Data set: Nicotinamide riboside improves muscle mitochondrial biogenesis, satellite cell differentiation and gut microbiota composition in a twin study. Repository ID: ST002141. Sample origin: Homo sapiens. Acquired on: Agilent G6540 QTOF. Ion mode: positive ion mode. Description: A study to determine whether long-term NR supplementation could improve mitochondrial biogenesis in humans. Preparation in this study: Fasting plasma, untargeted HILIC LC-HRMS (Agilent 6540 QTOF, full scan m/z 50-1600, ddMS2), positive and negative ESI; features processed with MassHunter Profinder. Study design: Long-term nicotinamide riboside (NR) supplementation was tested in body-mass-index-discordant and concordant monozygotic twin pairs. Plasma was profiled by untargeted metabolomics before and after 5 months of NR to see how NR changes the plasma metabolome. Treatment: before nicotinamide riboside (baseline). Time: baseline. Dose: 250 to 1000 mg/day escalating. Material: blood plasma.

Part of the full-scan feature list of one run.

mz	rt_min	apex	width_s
242.222	4.58	5.6e2	5
356.078	4.58	4.1e2	4
392.287	4.60	5.5e2	13
123.088	4.60	4.5e2	17
708.499	4.60	3.8e2	19
386.123	4.60	3.8e2	4
359.124	4.61	8.4e2	23
241.156	4.61	7.5e2	10
435.321	4.61	6.1e2	16
196.126	4.61	5.2e2	5
158.068	4.62	1.4e3	16
601.472	4.62	4.6e2	9
256.174	4.62	4.5e2	4
285.299	4.62	4.3e2	12
262.253	4.62	3.9e2	4
114.055	4.63	1.0e3	6
382.379	4.63	9.5e2	8
702.536	4.63	4.7e2	34
358.092	4.63	4.5e2	25
213.196	4.63	3.9e2	7
224.128	4.64	1.3e3	12
130.050	4.64	1.1e3	3
923.019	4.64	6.5e2	4
707.492	4.65	8.1e2	8
288.228	4.65	4.5e2	6
311.313	4.65	4.2e2	4
222.113	4.66	7.5e2	10
276.197	4.66	6.7e2	5
145.102	4.66	6.5e2	6
162.126	4.66	5.4e2	4
425.369	4.66	5.3e2	4
226.181	4.66	4.9e2	4
615.491	4.66	4.7e2	13
142.096	4.67	6.8e2	15
80.947	4.68	8.4e2	8
251.182	4.68	5.5e2	4
413.266	4.68	5.4e2	3
173.078	4.69	1.8e3	3
250.178	4.69	5.6e2	3
1008.801	4.70	1.3e3	10
65.019	4.70	9.8e2	9
1484.707	4.70	9.6e2	6
635.877	4.70	8.9e2	9
1145.276	4.70	7.0e2	9
369.293	4.70	6.5e2	6
1587.181	4.70	4.2e2	4
1247.761	4.71	8.1e2	10
65.606	4.71	4.8e2	7
1553.202	4.71	4.7e2	3
1044.804	4.71	4.5e2	8
487.359	4.72	7.5e2	9
473.341	4.72	6.2e2	7
517.370	4.72	5.1e2	6
304.101	4.73	2.2e3	4
399.307	4.73	1.2e3	7
804.843	4.73	7.2e2	6
406.329	4.73	7.0e2	7
531.385	4.73	5.3e2	6
976.815	4.73	4.5e2	10
65.770	4.73	4.4e2	6
1111.786	4.74	8.9e2	10
385.289	4.74	8.7e2	4
1417.229	4.74	5.5e2	8
1384.734	4.74	4.4e2	8
1281.755	4.74	4.0e2	7
132.003	4.75	2.3e3	6
1009.304	4.75	6.5e2	8
341.262	4.75	3.8e2	9
140.068	4.76	1.8e3	12
91.980	4.76	9.8e2	6
736.855	4.76	7.2e2	8
429.318	4.76	5.8e2	8
501.375	4.76	5.2e2	7
1212.766	4.77	1.3e3	9
703.863	4.77	1.1e3	10
771.850	4.77	8.3e2	10
1349.241	4.77	7.3e2	9
1587.207	4.77	5.8e2	5
385.293	4.77	5.8e2	7
975.314	4.77	4.7e2	9
636.879	4.77	4.3e2	8
907.324	4.77	4.1e2	8
341.268	4.77	4.0e2	12
443.332	4.78	1.3e3	7
1484.722	4.78	1.1e3	3
1008.811	4.78	9.8e2	6
872.829	4.78	8.6e2	9
355.282	4.78	8.1e2	12
839.838	4.78	7.7e2	10
1485.213	4.78	6.0e2	5
1553.208	4.78	5.9e2	6
1281.256	4.78	5.6e2	9
1112.790	4.78	4.0e2	8
1518.708	4.79	2.3e3	9
1348.740	4.79	1.3e3	9
1416.727	4.79	1.3e3	9
1144.777	4.79	1.1e3	9
1552.700	4.79	1.0e3	7
1383.235	4.79	6.9e2	9
1315.251	4.79	6.8e2	6
413.322	4.79	6.8e2	7
1043.301	4.79	5.7e2	10
369.298	4.79	5.5e2	7
1077.283	4.79	5.5e2	8
1179.268	4.79	5.2e2	9
941.317	4.79	4.3e2	7
1586.695	4.80	1.9e3	9
217.105	4.80	1.3e3	10
1280.753	4.80	1.3e3	9
940.816	4.80	1.3e3	9
1076.790	4.80	1.2e3	9
1213.273	4.80	8.3e2	9
1247.258	4.80	6.3e2	6
483.408	4.80	6.2e2	7
1111.279	4.80	5.3e2	9
1451.222	4.80	4.9e2	7
142.097	4.82	5.9e2	4
227.173	4.82	5.4e2	7
359.125	4.82	4.0e2	7
237.232	4.84	6.2e2	5
744.848	4.84	4.7e2	8
1508.678	4.84	4.1e2	5
161.129	4.85	1.6e3	5
226.159	4.85	7.9e2	14
1168.744	4.85	7.5e2	7
1084.785	4.85	6.6e2	5
948.809	4.85	6.1e2	6
1016.792	4.85	5.7e2	8
322.284	4.85	5.6e2	4
1372.707	4.85	4.3e2	5
173.079	4.86	1.8e3	21
608.876	4.86	1.3e3	10
255.098	4.86	9.4e2	2
1304.712	4.86	5.9e2	4
1356.732	4.86	5.5e2	5
1440.687	4.86	5.4e2	6
308.293	4.86	5.4e2	6
1424.721	4.86	5.2e2	5
1152.771	4.86	5.1e2	5
472.900	4.86	4.7e2	6
615.483	4.86	4.0e2	6
1288.739	4.86	4.0e2	4
966.782	4.86	3.9e2	4
360.324	4.87	1.1e3	11
760.818	4.87	7.9e2	3
964.784	4.87	7.7e2	9
1100.754	4.87	7.3e2	6
1032.770	4.87	7.2e2	11
1236.725	4.87	5.7e2	8
336.311	4.87	5.4e2	9
1016.803	4.87	4.9e2	8
218.919	4.87	4.4e2	3
136.111	4.87	4.0e2	18
692.835	4.89	1.1e3	12
540.890	4.89	6.8e2	12
450.316	4.89	4.9e2	13
644.493	4.89	4.2e2	9
453.399	4.89	3.9e2	7
198.053	4.90	1.9e3	3
194.022	4.90	1.6e3	2
133.032	4.90	1.2e3	2
329.997	4.90	1.1e3	3
694.833	4.90	6.5e2	8
513.418	4.90	6.4e2	4
941.889	4.90	6.3e2	3
104.052	4.90	6.1e2	3
414.270	4.90	6.0e2	10
395.356	4.91	8.4e2	21
351.329	4.91	4.8e2	7
896.795	4.92	1.0e3	9
828.808	4.92	9.6e2	9
830.800	4.92	4.7e2	7
898.790	4.92	4.3e2	9
308.289	4.92	4.1e2	5
378.325	4.92	4.0e2	6
144.103	4.93	1.7e3	6
488.871	4.93	1.3e3	12
288.289	4.93	1.2e3	12
624.845	4.93	1.1e3	10
760.817	4.93	8.5e2	5
571.461	4.93	6.4e2	16
1042.794	4.93	5.0e2	4
676.866	4.93	4.9e2	5
103.955	4.94	1.5e3	15
143.118	4.94	6.8e2	12
685.436	4.94	4.9e2	16
210.161	4.94	4.0e2	4
352.896	4.95	1.3e3	10
556.859	4.95	1.3e3	10
380.337	4.95	9.3e2	15
218.920	4.95	8.0e2	6
195.185	4.95	6.1e2	4
443.334	4.95	4.9e2	5
923.018	4.95	4.3e2	9
707.491	4.95	4.0e2	6
420.885	4.96	1.6e3	7
284.910	4.96	6.8e2	7
308.295	4.96	6.5e2	13
644.491	4.96	6.2e2	9
266.223	4.96	5.5e2	10
